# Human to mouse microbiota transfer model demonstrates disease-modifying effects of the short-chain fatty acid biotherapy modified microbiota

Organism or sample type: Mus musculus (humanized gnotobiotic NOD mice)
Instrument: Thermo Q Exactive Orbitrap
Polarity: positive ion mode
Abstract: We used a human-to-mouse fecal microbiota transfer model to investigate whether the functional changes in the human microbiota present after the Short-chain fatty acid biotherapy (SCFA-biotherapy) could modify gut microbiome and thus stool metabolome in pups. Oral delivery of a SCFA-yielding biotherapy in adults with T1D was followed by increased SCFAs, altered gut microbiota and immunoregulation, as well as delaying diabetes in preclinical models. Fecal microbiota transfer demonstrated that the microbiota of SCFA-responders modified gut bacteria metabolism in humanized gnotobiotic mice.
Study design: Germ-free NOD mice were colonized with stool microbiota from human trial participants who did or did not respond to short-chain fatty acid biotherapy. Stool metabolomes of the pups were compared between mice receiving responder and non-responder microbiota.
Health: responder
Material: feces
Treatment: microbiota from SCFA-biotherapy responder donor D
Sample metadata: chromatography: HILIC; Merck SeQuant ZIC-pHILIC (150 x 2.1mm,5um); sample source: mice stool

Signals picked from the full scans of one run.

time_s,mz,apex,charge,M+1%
779,365.2013,1.1e6,-,-
779,227.1396,1.1e6,-,-
779,329.1703,1.1e6,-,-
779,400.2178,1.0e6,-,-
780,226.0459,2.3e6,-,-
780,260.0883,2.2e6,-,-
780,302.0869,1.3e6,-,-
781,284.1250,4.9e6,-,-
781,275.1364,3.6e6,-,-
781,123.0444,3.3e6,-,-
781,161.0926,2.4e6,-,-
781,330.1491,2.3e6,1,37
781,119.0494,2.0e6,-,-
781,569.1695,1.8e6,-,-
781,298.1022,1.5e6,-,-
781,343.1121,1.5e6,-,-
781,162.1269,1.3e6,-,-
781,147.0769,1.0e6,-,-
782,147.0443,2.2e6,-,-
782,248.0274,1.6e6,-,-
782,168.0643,1.2e6,-,-
783,192.1090,3.3e6,-,-
783,204.0640,2.1e6,-,-
783,208.1186,1.9e6,-,-
784,308.1351,4.9e6,-,-
784,260.1129,3.7e6,-,-
784,288.1075,3.3e6,-,-
784,203.1033,3.1e6,-,-
784,234.1090,1.4e6,-,-
785,345.0464,3.1e6,-,-
785,330.1161,2.9e6,-,-
785,319.1626,1.6e6,-,-
785,289.1527,1.2e6,-,-
785,343.1624,1.1e6,-,-
785,494.1972,1.1e6,-,-
786,297.1188,1.5e6,-,-
786,325.1392,1.1e6,-,-
786,314.1839,1.1e6,-,-
787,335.1353,2.6e6,-,-
787,260.1498,1.9e6,-,-
787,204.0983,1.5e6,-,-
787,321.1484,1.5e6,-,-
788,144.1023,3.1e6,-,-
788,314.1093,4.0e6,-,-
788,225.0377,2.9e6,-,-
788,188.0925,1.6e6,-,-
789,231.0980,3.0e6,-,-
789,345.1795,1.1e6,-,-
790,247.1293,3.8e6,-,-
790,277.1229,2.8e6,-,-
791,188.0359,2.0e6,-,-
791,415.1720,1.1e6,-,-
792,201.0877,3.1e6,-,-
792,244.1184,1.4e6,-,-
792,313.1154,1.3e6,-,-
792,206.1395,1.1e6,-,-
793,701.2118,1.5e6,-,-
793,340.1873,1.2e6,-,-
793,246.0614,1.2e6,-,-
793,243.1343,1.1e6,-,-
794,216.0874,4.7e6,-,-
794,239.1508,1.6e6,-,-
794,336.0918,1.4e6,-,-
794,390.1072,1.2e6,-,-
794,408.1176,1.1e6,-,-
795,274.1885,2.1e6,-,-
795,172.0674,1.5e6,-,-
795,259.1404,1.5e6,-,-
795,224.1135,1.4e6,-,-
796,190.1193,4.8e6,-,-
796,286.1767,2.0e6,-,-
796,395.2173,1.6e6,-,-
796,180.0775,1.2e6,-,-
796,187.0720,1.1e6,-,-
797,227.0645,1.2e6,-,-
798,197.0911,1.6e6,-,-
798,217.1553,1.2e6,-,-
798,301.1027,2.0e6,-,-
798,352.1868,1.0e6,-,-
799,256.0934,2.5e6,-,-
799,246.1818,2.1e6,-,-
799,290.1507,2.0e6,-,-
799,358.1356,1.0e6,-,-
800,277.1398,4.9e6,-,-
800,374.2401,4.6e6,-,-
800,267.1346,3.6e6,1,17
800,194.1031,2.8e6,-,-
800,394.7175,2.6e6,-,-
800,380.1819,2.3e6,-,-
800,187.6243,1.5e6,-,-
801,332.0958,4.2e6,-,-
801,233.0640,1.4e6,-,-
802,281.1119,1.6e6,-,-
802,329.1474,1.5e6,-,-
802,287.0997,1.4e6,-,-
803,253.1552,2.3e6,-,-
803,246.1343,1.6e6,-,-
803,174.0879,1.1e6,-,-
804,319.1004,5.2e6,-,-
804,319.1507,1.9e6,-,-
804,338.1416,1.6e6,-,-
804,301.1759,1.2e6,-,-
804,401.1676,1.2e6,-,-
804,316.1582,1.0e6,-,-
805,248.1134,4.0e6,-,-
805,296.0997,2.2e6,-,-
805,351.1289,1.3e6,-,-
806,292.1524,1.3e6,-,-
806,332.1336,1.1e6,-,-
806,275.1238,1.0e6,-,-
807,192.1237,2.7e6,-,-
807,324.1880,2.0e6,-,-
807,211.6060,1.7e6,-,-
807,274.1404,1.1e6,-,-
807,354.2025,1.1e6,-,-
807,475.2393,1.0e6,-,-
808,351.1577,2.2e6,-,-
808,401.2044,1.8e6,-,-
809,294.1446,2.0e6,-,-
809,314.1469,1.8e6,-,-
810,314.1716,1.4e6,-,-
810,256.1497,1.1e6,-,-
810,402.1507,1.8e6,-,-
810,296.1354,1.5e6,-,-
810,240.1235,1.4e6,-,-
810,158.0928,1.3e6,-,-
810,358.1616,1.2e6,-,-
810,379.1486,1.1e6,-,-
811,287.1433,1.4e6,-,-
812,143.0819,1.5e6,-,-
812,326.1325,1.4e6,-,-
812,397.2450,1.1e6,-,-
812,211.0585,1.0e6,-,-
813,296.1609,5.5e6,-,-
813,364.1991,4.4e6,-,-
813,325.1758,3.7e6,-,-
813,272.1610,2.8e6,-,-
813,365.1526,2.1e6,-,-
813,371.2014,1.9e6,-,-
814,275.1608,2.8e6,-,-
814,308.1199,1.6e6,-,-
814,331.1628,1.2e6,-,-
815,273.1449,3.9e6,-,-
815,346.1975,2.0e6,-,-
815,360.1653,1.7e6,-,-
815,357.1656,1.5e6,-,-
815,353.1461,1.2e6,-,-
817,287.1240,3.5e6,-,-
817,118.0865,3.4e6,-,-
817,375.1766,1.1e6,-,-
817,325.1014,1.1e6,-,-
817,331.6505,1.1e6,-,-
818,254.0776,4.6e6,-,-
819,212.0415,1.9e6,-,-
819,384.2133,1.8e6,1,30
819,231.1346,1.7e6,-,-
820,442.2704,1.8e6,-,-
820,252.1447,1.6e6,-,-
820,360.0704,1.5e6,-,-
821,276.1568,1.1e6,-,-
821,243.1457,4.0e6,-,-
821,326.1709,1.8e6,-,-
821,458.1887,1.4e6,-,-
821,162.6000,1.3e6,-,-
822,248.1246,2.3e6,-,-
822,341.1843,1.6e6,-,-
822,252.0970,1.6e6,-,-
822,168.0888,1.5e6,-,-
822,114.0552,1.0e6,-,-
823,274.1043,3.9e6,-,-
823,164.0923,3.9e6,-,-
823,135.0556,3.1e6,-,-
823,150.0765,2.3e6,-,-
823,240.0984,2.1e6,-,-
823,218.1141,1.9e6,-,-
823,307.0990,1.7e6,-,-
824,122.0239,2.2e6,-,-
824,460.9172,1.9e6,3,50
824,95.0602,1.8e6,-,-
824,210.0403,1.4e6,-,-
824,335.1613,1.3e6,-,-
824,145.0975,1.3e6,-,-
825,286.0539,3.1e6,-,-
825,294.1817,1.9e6,-,-
825,260.0884,1.2e6,-,-
826,169.0742,2.4e6,-,-
826,288.1212,2.1e6,-,-
826,112.0395,2.0e6,-,-
826,184.0723,1.9e6,-,-
826,378.1762,1.2e6,-,-
826,226.1080,1.1e6,-,-
827,132.0658,3.3e6,-,-
827,168.0623,1.3e6,-,-
828,205.1189,4.9e6,-,-
828,168.1012,1.2e6,-,-
828,370.1727,1.1e6,-,-
828,476.2360,1.1e6,-,-
828,138.0553,1.1e6,-,-
830,383.1202,1.3e6,1,38
830,300.1673,1.1e6,-,-
